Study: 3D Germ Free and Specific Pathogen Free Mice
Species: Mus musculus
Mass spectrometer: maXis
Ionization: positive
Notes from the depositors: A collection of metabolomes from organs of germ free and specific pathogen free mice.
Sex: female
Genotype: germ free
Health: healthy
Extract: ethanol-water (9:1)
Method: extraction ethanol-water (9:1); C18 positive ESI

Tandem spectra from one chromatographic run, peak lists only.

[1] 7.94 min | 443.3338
peak_mz: [47.8974,151.1328,169.1408,184.0767,197.0752,256.0473,281.1683,348.1463,399.2276,443.3346]
rel: [11,9,9,16,8,10,9,9,12,100]

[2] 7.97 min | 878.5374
peak_mz: [104.1189,184.0773,185.0780,594.3770,672.4270,779.4730,859.5737,874.5427,875.5770,876.5321]
rel: [12,100,15,9,8,8,7,9,10,13]

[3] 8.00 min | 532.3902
peak_mz: [108.0938,117.0991,123.0513,137.1120,143.0214,145.0307,289.1612,329.2167,340.2257,532.3840]
rel: [50,27,31,32,100,29,25,39,27,67]

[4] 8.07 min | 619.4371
peak_mz: [95.0622,184.0763,227.1261,265.1832,291.2348,386.1581,403.2654,463.3783,481.3427,619.4340]
rel: [17,32,14,17,14,14,15,14,28,100]

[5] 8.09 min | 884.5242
peak_mz: [184.0759,185.0820,537.3865,538.3846,823.4373,848.5143,868.5438,880.5416,882.5156,884.5223]
rel: [100,12,17,9,16,12,11,9,16,19]

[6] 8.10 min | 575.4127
peak_mz: [155.0134,231.2184,247.1124,272.1188,404.2037,464.2599,479.3936,516.3292,573.4018,575.4102]
rel: [7,8,8,7,7,9,8,11,8,100]

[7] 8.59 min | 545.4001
peak_mz: [123.0842,267.1259,307.2281,327.2329,455.6659,479.2376,529.9612,537.2484,538.3915,545.4034]
rel: [19,17,17,18,18,21,18,19,23,100]

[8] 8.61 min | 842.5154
peak_mz: [184.0766,185.0774,186.0781,437.3194,534.3321,620.4300,767.4329,838.6072,839.5755,842.5122]
rel: [100,12,6,5,6,6,7,8,7,7]

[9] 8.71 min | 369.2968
peak_mz: [95.1028,109.1083,141.0626,184.2077,228.1905,268.2637,324.3264,325.3304,327.2430,369.2976]
rel: [14,17,13,15,15,14,100,19,14,100]

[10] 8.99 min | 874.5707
peak_mz: [184.0759,479.3188,479.3666,537.3935,630.4705,737.4727,754.4581,814.5632,870.5048,872.5522]
rel: [100,17,17,22,19,15,20,16,23,36]

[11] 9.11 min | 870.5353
peak_mz: [184.0765,185.0870,571.2925,687.6270,729.4929,812.4892,812.5450,813.5358,814.5390,868.5651]
rel: [100,10,14,10,10,10,39,19,11,14]

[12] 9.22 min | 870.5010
peak_mz: [86.1059,184.0778,217.1272,220.7813,562.2665,753.4677,754.4672,812.5419,813.5504,836.4995]
rel: [12,100,11,12,11,13,25,49,17,20]

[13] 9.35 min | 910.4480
peak_mz: [184.0797,303.9878,305.9804,306.9786,357.2352,479.4748,810.5320,907.7956,908.5118,910.4471]
rel: [17,22,70,31,15,15,28,16,17,100]

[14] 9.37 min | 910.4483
peak_mz: [184.0746,197.9071,305.9791,306.9813,383.2326,627.4575,652.3130,810.5107,907.5054,910.4467]
rel: [22,11,100,17,10,12,11,14,12,64]

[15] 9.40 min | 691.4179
peak_mz: [97.0745,108.0925,125.1011,170.1037,184.0760,184.1079,184.9909,447.3105,688.4318,691.4163]
rel: [15,17,16,17,40,18,15,16,17,100]

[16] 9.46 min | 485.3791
peak_mz: [70.0621,146.0758,213.0029,231.0973,329.1335,336.3127,420.3882,443.3438,460.3914,485.3775]
rel: [14,14,14,13,12,11,15,15,12,100]

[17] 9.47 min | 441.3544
peak_mz: [121.0701,132.9964,163.0227,191.1513,235.0970,243.1750,261.1807,270.0735,311.2892,441.3533]
rel: [9,9,8,10,7,8,9,8,11,100]

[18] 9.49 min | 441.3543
peak_mz: [86.1075,117.9973,121.0657,140.0751,146.0277,149.1063,178.1742,185.0827,198.9995,441.3526]
rel: [12,10,10,10,11,10,10,11,10,100]

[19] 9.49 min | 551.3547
peak_mz: [185.0837,223.0697,267.1349,294.1299,309.0907,437.2106,489.3185,495.2869,549.3364,551.3553]
rel: [21,20,18,23,17,33,20,19,47,100]

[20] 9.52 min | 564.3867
peak_mz: [282.2812,370.2574,392.2456,465.3180,482.3840,483.3858,504.3687,561.3330,562.8504,564.3839]
rel: [26,51,28,24,27,25,48,25,17,100]

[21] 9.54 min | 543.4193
peak_mz: [139.0820,156.0721,167.0752,185.0856,240.1273,258.1386,370.2683,371.2667,482.3818,543.4223]
rel: [46,29,28,58,23,28,30,24,27,100]

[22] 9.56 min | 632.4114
peak_mz: [211.0995,293.1751,294.1799,308.1461,326.1577,516.3313,520.2872,572.3928,630.3981,632.4118]
rel: [25,37,12,17,11,16,16,39,12,100]

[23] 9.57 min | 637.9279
peak_mz: [87.0510,145.0956,211.0984,212.1004,436.2964,504.0626,573.3582,576.3812,634.4171,636.4065]
rel: [100,51,98,56,54,53,58,80,69,65]

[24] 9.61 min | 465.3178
peak_mz: [141.0580,171.0200,183.0690,240.1622,353.1930,405.2231,423.3160,463.2961,463.3098,465.3152]
rel: [31,13,12,13,26,13,25,18,17,100]

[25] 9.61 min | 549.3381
peak_mz: [165.0592,183.0695,225.0723,377.1890,437.2143,439.2276,490.3150,546.3705,547.3771,549.3363]
rel: [32,55,23,28,51,30,44,100,76,73]

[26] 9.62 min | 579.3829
peak_mz: [108.0924,149.1379,169.0553,254.1421,268.9542,279.1749,465.3137,576.3712,577.3673,579.3865]
rel: [10,11,11,11,10,10,10,18,53,100]

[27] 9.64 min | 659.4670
peak_mz: [115.0856,127.0450,166.0962,267.0896,335.2237,368.2050,607.3842,628.4911,657.9111,659.4651]
rel: [12,11,12,12,15,15,13,15,12,100]

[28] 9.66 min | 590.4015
peak_mz: [281.3116,299.0531,311.2874,327.3462,422.2859,423.3157,478.2779,479.2831,587.5464,590.4006]
rel: [10,10,17,10,10,10,33,13,22,100]

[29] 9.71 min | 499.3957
peak_mz: [131.0892,139.0888,184.8935,187.1247,284.8195,383.3228,383.3734,477.4583,497.3773,499.4005]
rel: [13,12,17,12,16,12,13,16,13,100]

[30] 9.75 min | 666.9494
peak_mz: [87.0533,145.0900,200.1226,203.1298,229.1457,317.1844,320.2150,663.4129,664.4610,665.4117]
rel: [100,42,90,47,57,58,40,40,42,52]

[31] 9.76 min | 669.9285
peak_mz: [87.0530,175.1334,201.1222,203.1290,351.2423,415.2296,417.2353,477.3129,668.4094,669.9300]
rel: [34,15,16,18,16,16,17,16,16,100]

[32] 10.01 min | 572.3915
peak_mz: [195.0683,247.1048,248.1315,266.1357,331.2319,400.2451,460.2655,461.2986,512.3647,572.3888]
rel: [29,66,76,32,62,32,39,72,38,100]

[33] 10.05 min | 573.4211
peak_mz: [159.1285,177.0914,241.0687,247.1073,331.2323,359.2287,427.3000,460.2685,462.2942,573.4221]
rel: [13,14,16,18,14,23,16,17,25,100]

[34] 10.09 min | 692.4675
peak_mz: [190.9029,211.0608,610.4722,632.4550,632.5060,633.4455,689.4503,689.5143,690.5191,692.4656]
rel: [17,25,28,38,15,20,33,100,67,70]

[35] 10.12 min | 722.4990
peak_mz: [551.3267,607.3895,608.3885,663.4507,685.4345,686.4373]
rel: [11,11,4,10,100,10]

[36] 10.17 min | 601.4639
peak_mz: [90.9848,159.1210,177.1145,215.1055,242.2925,389.3280,556.3041,597.9976,599.4472,601.4628]
rel: [12,12,12,12,13,12,14,12,16,100]

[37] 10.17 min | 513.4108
peak_mz: [217.0456,263.1151,319.7919,334.8124,342.1743,420.9548,469.3229,475.3512,511.3972,513.4119]
rel: [3,3,3,3,3,3,3,3,5,100]

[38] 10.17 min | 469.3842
peak_mz: [133.0881,154.0866,184.8920,203.1089,251.0902,257.2763,283.2852,325.1857,398.0801,469.3846]
rel: [5,6,5,7,5,6,5,6,6,100]

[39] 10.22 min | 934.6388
peak_mz: [415.1734,471.2369,527.2989,528.3027,619.2866,637.2961,638.3073,693.3580,694.3640,749.4239]
rel: [56,55,100,51,54,88,75,50,59,48]

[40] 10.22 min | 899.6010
peak_mz: [86.1038,205.1194,210.1461,219.1748,242.2831,411.1467,598.3815,681.4363,682.4442,899.6028]
rel: [13,6,5,25,7,9,6,7,7,100]

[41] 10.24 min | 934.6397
peak_mz: [415.1746,471.2386,472.2377,527.2970,528.3074,581.2357,637.2990,693.3616,694.3655,749.4261]
rel: [62,31,23,100,36,48,59,36,29,46]

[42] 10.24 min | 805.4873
peak_mz: [184.0757,415.1741,416.1755,471.2378,472.2407,527.2939,528.3013,563.2318,581.2351,731.4143]
rel: [73,100,44,83,31,90,35,25,45,36]

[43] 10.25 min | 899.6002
peak_mz: [157.1337,219.1753,231.1604,305.9739,452.2758,509.3600,562.8111,587.3743,807.7310,899.6015]
rel: [11,42,12,13,11,15,14,12,12,100]

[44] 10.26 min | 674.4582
peak_mz: [230.1185,239.0903,294.1344,335.2201,391.2798,421.2557,477.3198,615.2308,672.4508,674.4593]
rel: [20,33,39,42,35,17,24,14,16,100]

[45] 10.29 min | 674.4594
peak_mz: [149.1380,207.1407,209.0815,293.1695,294.1342,295.1381,335.2230,368.2050,421.2538,674.4570]
rel: [14,21,14,23,66,21,44,17,29,100]

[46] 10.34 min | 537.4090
peak_mz: [127.1145,177.1039,255.1597,282.2773,299.3028,300.3157,364.2546,371.1595,535.2494,537.4127]
rel: [15,17,23,19,21,15,13,21,14,100]

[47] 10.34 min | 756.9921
peak_mz: [87.0532,184.0749,200.1218,241.8070,285.8437,287.6951,319.2051,515.3221,754.5314,756.9930]
rel: [73,100,65,44,44,68,70,71,96,87]

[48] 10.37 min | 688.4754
peak_mz: [251.0934,269.1041,288.1233,308.1496,516.3233,628.4556,629.4558,685.4349,686.4512,688.4742]
rel: [6,7,5,13,6,17,12,16,21,100]

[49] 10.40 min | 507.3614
peak_mz: [164.1543,181.0972,183.1509,185.1553,257.8142,282.0609,372.1718,395.2313,458.2850,507.3592]
rel: [14,17,15,13,12,15,14,23,14,100]

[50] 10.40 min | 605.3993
peak_mz: [153.0908,225.0756,490.3175,493.2731,495.2912,547.3881,602.4308,603.4102,603.4249,605.3998]
rel: [20,17,22,26,24,21,62,53,32,100]

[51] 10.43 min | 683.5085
peak_mz: [234.1510,244.1366,288.1198,291.2255,308.1474,309.1596,519.3616,607.3926,628.4523,664.4426]
rel: [38,57,59,25,100,31,62,41,31,32]

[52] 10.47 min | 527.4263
peak_mz: [81.0780,183.1085,190.9096,233.1900,303.0882,323.1599,382.3349,525.2812,525.3784,527.4280]
rel: [10,11,11,10,10,10,11,11,24,100]

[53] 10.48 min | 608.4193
peak_mz: [167.0968,193.0993,225.0789,435.2780,493.2714,495.2943,547.3966,605.3969,606.4027,608.4213]
rel: [28,30,48,39,46,51,35,63,56,100]

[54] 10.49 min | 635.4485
peak_mz: [96.9317,116.8839,130.1285,176.0714,475.2850,521.3047,522.3210,523.3271,633.4325,635.4479]
rel: [13,14,13,14,15,51,14,20,60,100]

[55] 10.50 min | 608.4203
peak_mz: [124.0453,177.0566,181.0837,239.0518,495.2927,542.3837,547.4041,605.4086,606.4041,608.4273]
rel: [23,21,24,26,31,24,23,63,47,100]

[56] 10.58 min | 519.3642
peak_mz: [190.9078,223.1588,239.0821,258.0197,265.1762,407.2415,408.2456,409.2465,471.3750,519.3624]
rel: [12,9,8,10,9,41,21,12,9,100]

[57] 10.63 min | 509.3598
peak_mz: [70.8898,157.1367,283.0950,284.2702,397.2379,398.2407,415.8081,463.3415,506.3424,509.3610]
rel: [15,13,13,14,21,13,14,13,13,100]

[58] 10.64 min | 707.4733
peak_mz: [141.0628,235.2134,265.0926,607.3925,646.4736,648.4670,663.4612,704.4800,705.4448,707.4709]
rel: [17,16,16,19,36,25,18,17,18,100]

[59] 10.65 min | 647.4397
peak_mz: [153.0547,257.1110,282.3248,288.9512,327.0026,371.1644,375.3212,433.3296,601.4014,647.4459]
rel: [15,15,24,17,14,29,15,14,14,100]

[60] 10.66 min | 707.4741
peak_mz: [235.1527,279.0894,374.9790,646.4982,663.4542,664.4574,704.9682,705.0063,705.5236,707.4731]
rel: [15,12,13,14,35,18,14,15,15,100]
